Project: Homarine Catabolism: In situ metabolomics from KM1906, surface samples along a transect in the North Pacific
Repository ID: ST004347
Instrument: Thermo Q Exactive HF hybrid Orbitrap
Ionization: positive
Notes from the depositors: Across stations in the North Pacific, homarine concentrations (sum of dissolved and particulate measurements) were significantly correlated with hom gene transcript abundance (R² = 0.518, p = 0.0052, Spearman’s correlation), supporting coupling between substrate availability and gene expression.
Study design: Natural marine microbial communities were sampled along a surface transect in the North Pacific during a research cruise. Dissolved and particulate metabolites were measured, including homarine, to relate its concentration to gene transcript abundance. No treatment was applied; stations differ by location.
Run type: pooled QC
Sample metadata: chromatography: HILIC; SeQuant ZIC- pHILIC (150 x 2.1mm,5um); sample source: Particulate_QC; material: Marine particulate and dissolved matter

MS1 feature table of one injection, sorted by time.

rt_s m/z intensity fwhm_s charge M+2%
524 295.129 3.1e4 12 - -
524 200.128 2.5e4 17 - -
525 97.017 1.9e5 46 - -
525 204.053 1.2e5 58 - -
525 800.967 9.0e4 29 - -
525 84.081 8.6e4 16 - -
525 798.970 6.0e4 16 - -
525 252.144 5.5e4 18 - -
525 136.062 5.4e4 24 - -
525 184.145 4.9e4 15 - -
525 233.112 4.5e4 46 - -
525 112.087 3.1e4 21 - -
525 165.924 2.7e4 9 - -
525 98.061 2.6e4 12 - -
526 191.074 7.7e4 17 - -
526 123.056 7.0e4 40 - -
526 184.108 4.7e4 24 - -
526 172.133 3.3e4 9 - -
526 123.117 3.2e4 12 - -
526 111.081 3.2e4 34 - -
526 212.165 3.1e4 28 - -
526 191.164 3.0e4 11 - -
526 140.011 2.8e4 21 - -
526 153.091 2.7e4 22 - -
527 164.092 5.4e4 22 - -
527 475.298 4.3e4 31 - -
527 469.939 3.0e4 14 - -
527 141.091 2.6e4 8 - -
527 156.991 2.5e4 7 - -
528 169.061 2.0e5 17 - -
528 802.964 7.0e4 21 - -
528 77.039 3.0e4 25 - -
528 160.023 2.7e4 10 - -
529 303.155 5.0e4 18 - -
529 760.012 4.4e4 23 - -
529 127.087 2.4e4 6 - -
530 219.048 3.6e4 48 - -
530 244.264 2.4e4 9 - -
530 108.081 2.4e4 15 - -
531 162.076 3.9e4 17 - -
532 100.113 9.1e4 51 - -
532 189.087 4.0e4 22 - -
533 288.203 1.7e5 28 - -
533 203.139 3.5e4 26 - -
533 229.073 3.1e4 9 - -
533 90.056 2.3e4 13 - -
534 756.018 4.3e4 29 - -
534 763.971 2.5e4 16 - -
534 158.165 2.4e4 20 - -
534 88.051 2.8e4 6 - -
535 240.109 1.8e5 16 - -
535 198.062 6.0e4 12 - -
535 227.114 4.3e4 20 - -
535 151.097 2.7e4 12 - -
535 181.123 2.6e4 15 - -
536 95.061 1.4e5 47 - -
536 77.043 1.4e5 26 - -
536 138.078 3.9e4 17 - -
536 759.976 2.5e4 13 - -
536 221.113 2.5e4 10 - -
537 545.005 6.5e4 31 - -
537 220.118 5.8e4 14 - -
537 541.010 5.4e4 27 - -
537 121.051 3.7e4 15 - -
537 380.003 3.3e4 30 - -
537 236.113 3.0e4 12 - -
537 227.175 2.6e4 16 - -
537 257.267 2.3e4 7 - -
538 753.023 1.8e5 30 - -
538 109.076 1.2e5 14 - -
538 110.084 8.7e4 13 - -
538 492.001 6.6e4 21 - -
538 543.008 6.4e4 26 - -
538 182.067 6.4e4 15 - -
538 765.005 5.9e4 16 - -
538 417.957 4.3e4 15 - -
538 310.140 3.8e4 20 - -
538 438.998 2.8e4 6 - -
539 490.004 8.4e4 27 - -
539 127.050 6.6e4 50 - -
539 139.988 5.6e4 31 - -
539 758.015 5.4e4 29 - -
539 314.147 3.9e4 22 - -
539 105.034 3.7e4 31 - -
539 220.993 3.2e4 23 - -
539 704.015 2.9e4 8 - -
539 89.035 2.6e4 18 - -
540 577.031 4.7e4 29 - -
540 268.104 3.6e4 15 - -
540 761.972 3.1e4 18 - -
540 121.040 2.9e4 8 - -
540 762.009 2.5e4 10 - -
540 213.124 2.5e4 7 - -
540 241.059 2.4e4 11 - -
541 222.991 4.3e4 36 - -
541 238.093 4.1e4 30 - -
541 146.980 3.9e4 34 - -
542 156.079 2.0e5 13 - -
542 763.008 1.3e5 38 - -
542 196.064 9.1e4 12 - -
542 204.160 8.9e4 13 - -
542 170.048 7.3e4 27 - -
542 224.095 5.9e4 16 - -
542 385.995 5.7e4 27 - -
542 488.007 5.2e4 37 - -
542 314.983 4.6e4 46 - -
542 409.180 4.1e4 27 - -
542 751.026 3.9e4 36 - -
542 328.997 3.8e4 15 - -
542 435.003 3.6e4 11 - -
542 209.092 3.6e4 24 - -
542 140.126 3.4e4 28 - -
542 129.066 3.2e4 21 - -
542 201.087 3.0e4 6 - -
542 164.136 2.8e4 20 - -
543 383.997 9.9e4 34 - -
543 187.144 4.7e4 35 - -
543 241.003 4.3e4 26 - -
543 68.050 4.1e4 16 - -
543 390.964 3.4e4 27 - -
543 142.086 3.2e4 30 - -
543 294.206 3.1e4 16 - -
543 66.035 3.0e4 14 - -
544 223.063 1.3e5 11 - -
544 77.043 1.2e5 12 - -
544 194.048 9.6e4 15 - -
544 366.051 7.6e4 15 - -
544 493.328 3.8e4 18 - -
544 95.069 2.3e4 9 - -
545 247.101 1.4e5 26 - -
545 196.097 1.0e5 15 - -
545 117.068 7.2e4 7 - -
545 98.091 5.5e4 7 - -
545 189.098 4.9e4 16 - -
545 547.002 4.2e4 29 - -
545 425.267 3.4e4 18 - -
545 172.072 3.4e4 16 - -
545 315.980 3.2e4 13 - -
545 98.061 3.0e4 6 - -
545 109.040 2.8e4 6 - -
545 174.993 2.3e4 12 - -
545 391.961 1.4e5 35 1 -
545 170.118 1.2e5 18 - -
545 145.050 8.8e4 15 - -
545 153.074 8.3e4 11 - -
545 382.000 8.0e4 38 - -
545 733.045 4.8e4 7 - -
545 234.185 4.4e4 10 - -
545 75.097 3.8e4 11 - -
545 373.095 3.2e4 10 - -
545 171.138 3.0e4 31 - -
545 164.092 2.9e4 7 - -
545 149.117 2.8e4 4 - -
545 145.105 2.6e4 5 - -
546 60.058 7.5e4 25 - -
546 120.096 4.3e4 15 - -
546 125.119 3.0e4 15 - -
547 201.092 3.6e4 16 - -
547 162.076 2.5e4 5 - -
548 113.000 6.6e4 5 - -
548 414.162 5.2e4 17 - -
548 91.042 3.8e4 34 - -
549 117.068 5.1e4 7 - -
549 135.030 4.0e4 13 - -
549 129.066 3.9e4 17 - -
549 357.166 2.8e4 22 - -
550 76.103 1.3e5 15 - -
550 71.069 8.2e4 17 - -
550 289.084 6.8e4 17 - -
550 574.036 6.7e4 31 - -
550 159.121 4.0e4 17 - -
550 738.038 3.4e4 15 - -
550 239.128 3.3e4 7 - -
550 220.118 3.1e4 7 - -
550 184.108 2.8e4 6 - -
550 169.122 2.7e4 12 - -
551 576.032 6.2e4 36 - -
551 124.112 3.8e4 17 - -
552 113.000 9.6e4 9 - -
552 225.079 9.3e4 12 - -
552 575.034 8.2e4 10 - -
552 176.128 5.7e4 18 - -
552 187.037 5.7e4 14 - -
552 715.564 4.9e4 6 - -
552 114.055 3.5e4 28 - -
552 170.027 3.4e4 16 - -
553 96.056 6.1e4 11 - -
553 737.039 5.4e4 25 - -
553 573.037 4.4e4 8 - -
553 208.072 4.0e4 12 - -
553 169.097 3.7e4 14 - -
553 125.082 2.3e4 7 - -
554 157.042 7.6e4 11 - -
554 96.045 6.9e4 17 - -
554 192.123 6.7e4 24 - -
554 101.071 4.5e4 62 - -
554 388.073 4.5e4 12 - -
554 110.072 4.3e4 19 - -
554 108.045 3.8e4 5 - -
554 504.013 3.7e4 21 - -
